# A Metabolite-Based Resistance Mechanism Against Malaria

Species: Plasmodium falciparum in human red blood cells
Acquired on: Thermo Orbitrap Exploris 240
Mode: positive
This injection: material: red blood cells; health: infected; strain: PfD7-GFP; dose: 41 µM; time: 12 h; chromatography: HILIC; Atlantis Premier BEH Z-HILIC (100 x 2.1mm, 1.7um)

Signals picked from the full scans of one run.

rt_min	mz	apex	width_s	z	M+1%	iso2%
16.05	86.0962	1.1e5	35	-	-	-
16.07	894.1718	2.7e5	5	-	-	-
16.07	844.7197	2.6e5	15	-	-	-
16.07	721.0964	2.4e5	13	-	-	-
16.07	799.8910	2.2e5	31	-	-	-
16.07	688.5469	1.5e5	18	-	-	-
16.07	795.4722	1.4e5	6	-	-	-
16.07	758.1007	9.9e4	6	2	133	-
16.07	795.6836	8.9e4	6	-	-	-
16.08	840.1659	3.0e5	15	-	-	-
16.08	844.4399	2.9e5	9	-	-	-
16.08	723.4304	2.6e5	18	-	-	-
16.08	794.9457	1.9e5	12	-	-	-
16.08	795.3159	1.8e5	13	-	-	-
16.08	896.5253	1.8e5	14	-	-	-
16.08	758.0009	1.7e5	6	-	-	-
16.08	885.6875	1.4e5	7	-	-	-
16.08	892.5276	1.3e5	20	-	-	-
16.08	794.3668	1.3e5	17	-	-	-
16.08	896.6423	1.2e5	8	-	-	-
16.08	886.2891	8.1e4	11	-	-	-
16.10	797.8426	2.5e5	9	-	-	-
16.10	891.7638	2.0e5	10	-	-	-
16.10	378.0571	1.9e5	6	-	-	-
16.10	888.4090	1.9e5	17	-	-	-
16.10	850.1672	1.7e5	27	-	-	-
16.10	757.7020	1.7e5	9	-	-	-
16.10	837.3327	1.6e5	4	-	-	-
16.10	756.6003	1.5e5	10	-	-	-
16.10	90.0911	1.1e5	44	-	-	-
16.11	802.3660	2.2e5	24	-	-	-
16.11	795.6301	1.5e5	15	-	-	-
16.11	805.5292	1.4e5	11	-	-	-
16.11	839.1096	1.3e5	13	-	-	-
16.13	759.1010	2.1e5	11	-	-	-
16.13	890.1153	1.9e5	18	-	-	-
16.13	837.1056	1.7e5	5	3	111	-
16.13	798.6318	1.3e5	7	-	-	-
16.13	756.2986	8.4e4	13	-	-	-
16.14	840.4435	4.7e5	17	-	-	-
16.14	721.1440	3.8e5	10	-	-	-
16.14	756.5491	2.5e5	5	-	-	-
16.14	838.7204	2.5e5	5	-	-	-
16.14	714.6418	1.8e5	14	-	-	-
16.14	794.9996	1.5e5	12	-	-	-
16.14	858.2258	1.4e5	7	-	-	-
16.14	758.8009	1.2e5	7	-	-	-
16.14	850.1114	1.2e5	6	-	-	-
16.14	796.5256	1.2e5	12	-	-	-
16.14	802.4722	1.2e5	8	-	-	-
16.14	759.9984	1.1e5	6	-	-	-
16.16	759.3013	5.7e5	6	-	-	-
16.16	796.4210	3.8e5	18	-	-	-
16.16	893.7611	2.5e5	20	-	-	-
16.16	844.1634	2.3e5	14	-	-	-
16.16	795.9996	2.2e5	13	-	-	-
16.16	887.4079	2.2e5	21	-	-	-
16.16	759.7513	1.8e5	8	-	-	-
16.16	839.1655	1.6e5	7	-	-	-
16.16	837.1633	1.6e5	10	-	-	-
16.16	756.4508	1.5e5	6	-	-	-
16.16	805.7392	1.5e5	13	-	-	-
16.16	844.9416	1.4e5	12	-	-	-
16.16	795.9471	1.3e5	14	-	-	-
16.16	721.5730	1.3e5	5	-	-	-
16.16	894.4664	1.1e5	9	-	-	-
16.16	793.8923	1.0e5	6	-	-	-
16.17	721.4305	3.0e5	7	-	-	-
16.17	721.0485	2.8e5	5	-	-	-
16.17	755.0988	1.6e5	11	-	-	-
16.17	794.4188	1.5e5	19	-	-	-
16.17	74.0599	1.5e5	276	-	-	-
16.17	93.4697	1.4e5	68	-	-	-
16.17	846.4951	1.4e5	9	2	160	-
16.17	848.7198	1.1e5	6	-	-	-
16.17	88.5562	1.1e5	61	-	-	-
16.17	795.3687	9.8e4	6	-	-	-
16.17	251.1848	8.0e4	15	-	-	-
16.19	838.3875	2.0e5	6	-	-	-
16.19	688.5928	2.0e5	9	-	-	-
16.19	893.7015	2.0e5	7	-	-	-
16.19	850.3919	1.8e5	13	-	-	-
16.19	840.0537	1.7e5	18	-	-	-
16.19	896.2890	1.2e5	5	-	-	-
16.20	759.2009	3.1e5	47	1	67	-
16.20	755.1992	2.9e5	8	-	-	-
16.20	793.9969	1.8e5	24	-	-	-
16.20	839.0532	1.6e5	28	-	-	-
16.20	838.4408	1.6e5	5	-	-	-
16.20	793.2604	1.6e5	10	1	66	-
16.20	759.0501	1.4e5	10	-	-	-
16.20	896.3472	1.3e5	16	-	-	-
16.20	210.1095	1.1e5	36	-	-	-
16.20	802.1544	9.8e4	12	-	-	-
16.20	793.2061	8.0e4	5	-	-	-
16.22	837.2728	2.1e5	11	-	-	-
16.22	800.3667	1.8e5	17	-	-	-
16.22	796.6840	1.6e5	6	-	-	-
16.22	845.6069	1.4e5	8	-	-	-
16.22	779.2433	1.4e5	8	-	-	-
16.22	850.5588	1.3e5	13	-	-	-
16.22	896.9951	1.2e5	6	-	-	-
16.22	835.3295	1.0e5	7	-	-	-
16.22	889.2362	9.7e4	6	-	-	-
16.23	779.6083	4.2e5	39	-	-	-
16.23	796.3675	3.7e5	7	-	-	-
16.23	850.3355	2.4e5	17	-	-	-
16.23	758.4006	1.8e5	11	-	-	-
16.23	839.6093	1.5e5	22	-	-	-
16.23	798.8408	1.5e5	9	-	-	-
16.23	839.2199	1.5e5	24	-	-	-
16.23	885.7999	1.4e5	18	-	-	-
16.23	800.4182	1.4e5	7	-	-	-
16.23	887.5266	1.4e5	6	-	-	-
16.23	795.5265	1.3e5	11	-	-	-
16.25	802.4177	2.1e5	10	-	-	-
16.25	887.9388	1.7e5	12	-	-	-
16.25	805.6341	1.6e5	27	-	-	-
16.25	837.8855	1.4e5	54	-	-	-
16.25	846.1634	1.3e5	8	-	-	-
16.26	723.3830	2.5e5	15	-	-	-
16.26	839.4427	2.3e5	38	-	-	-
16.26	846.4404	1.5e5	9	-	-	-
16.26	839.8859	1.3e5	8	-	-	-
16.26	845.9971	1.2e5	6	-	-	-
16.26	184.1804	8.6e4	12	-	-	-
16.28	888.1147	3.0e5	5	-	-	-
16.28	797.7872	1.9e5	17	-	-	-
16.28	891.4691	1.8e5	10	-	-	-
16.28	894.4074	1.6e5	16	-	-	-
16.28	888.8221	1.2e5	11	-	-	-
16.28	758.8515	1.0e5	6	-	-	-
16.28	895.7006	9.8e4	8	-	-	-
16.28	882.4082	9.7e4	6	-	-	-
16.30	844.4401	4.5e5	15	-	-	-
16.30	799.9440	2.8e5	29	-	-	-
16.30	850.2224	2.1e5	13	-	-	-
16.30	889.5862	2.0e5	7	-	-	-
16.30	794.6297	2.0e5	12	-	-	-
16.30	838.4963	1.6e5	9	-	-	-
16.30	802.2065	1.5e5	14	-	-	-
16.30	754.9985	9.8e4	8	-	-	-
16.30	895.5825	8.4e4	8	-	-	-
16.31	844.6068	3.2e5	10	-	-	-
16.31	794.7353	2.1e5	28	-	-	-
16.31	846.6626	2.0e5	47	-	-	-
16.31	839.4980	1.9e5	43	-	-	-
16.31	756.4002	1.8e5	17	-	-	-
16.31	887.8804	1.8e5	19	-	-	-
16.31	805.7919	1.7e5	9	-	-	-
16.31	758.1499	1.6e5	18	-	-	-
16.31	794.5775	1.4e5	17	1	77	-
16.31	801.5758	1.4e5	11	-	-	-
16.31	762.2985	1.2e5	15	-	-	-
16.31	714.6413	1.2e5	10	-	-	-
16.31	268.1035	1.1e5	47	-	-	-
16.33	796.1573	3.6e5	12	-	-	-
16.33	796.7371	2.9e5	16	-	-	-
16.33	796.3143	2.6e5	10	-	-	-
16.33	802.1027	2.4e5	6	-	-	-
16.33	756.4994	2.0e5	11	-	-	-
16.33	843.0543	1.9e5	14	-	-	-
16.33	843.1102	1.7e5	18	-	-	-
16.33	714.7250	1.5e5	16	-	-	-
16.33	896.4054	1.5e5	7	-	-	-
16.33	795.3164	1.5e5	10	-	-	-
16.33	887.5857	1.3e5	11	-	-	-
16.34	721.2870	5.7e5	16	-	-	-
16.34	759.5516	5.5e5	6	-	-	-
16.34	757.0008	4.3e5	13	-	-	-
16.34	723.3350	4.0e5	21	-	-	-
16.34	894.2898	3.8e5	6	-	-	-
16.34	794.8399	3.5e5	19	-	-	-
16.34	888.2326	2.6e5	11	-	-	-
16.34	842.9434	2.4e5	8	-	-	-
16.34	896.5804	1.9e5	11	-	-	-
16.34	896.7007	1.8e5	9	-	-	-
16.34	779.9729	1.7e5	21	-	-	-
16.34	714.8087	1.6e5	25	-	-	-
16.34	839.5546	1.4e5	10	-	-	-
16.34	837.3306	1.3e5	14	-	-	-
16.34	723.0473	1.1e5	10	-	-	-
16.34	845.4988	1.1e5	5	3	102	-
16.36	893.2341	5.4e5	15	1	70	-
16.36	893.1166	4.1e5	17	-	-	-
16.36	723.2395	2.6e5	9	-	-	-
16.36	839.8324	2.3e5	10	-	-	-
16.36	796.0514	2.3e5	17	-	-	-
16.36	796.5258	1.9e5	13	-	-	-
16.36	848.0501	1.9e5	19	-	-	-
16.36	857.8686	1.9e5	26	-	-	-
16.36	795.3655	1.6e5	9	-	-	-
16.36	885.6852	1.6e5	10	-	-	-
16.36	795.2094	1.6e5	11	-	-	-
16.36	805.7408	1.5e5	21	-	-	-
16.36	792.9937	1.4e5	6	-	-	-
16.36	688.5472	1.4e5	10	-	-	-
16.36	892.4694	1.4e5	7	-	-	-
16.36	756.3495	1.3e5	8	-	-	-
16.36	88.5679	1.3e5	66	-	-	-
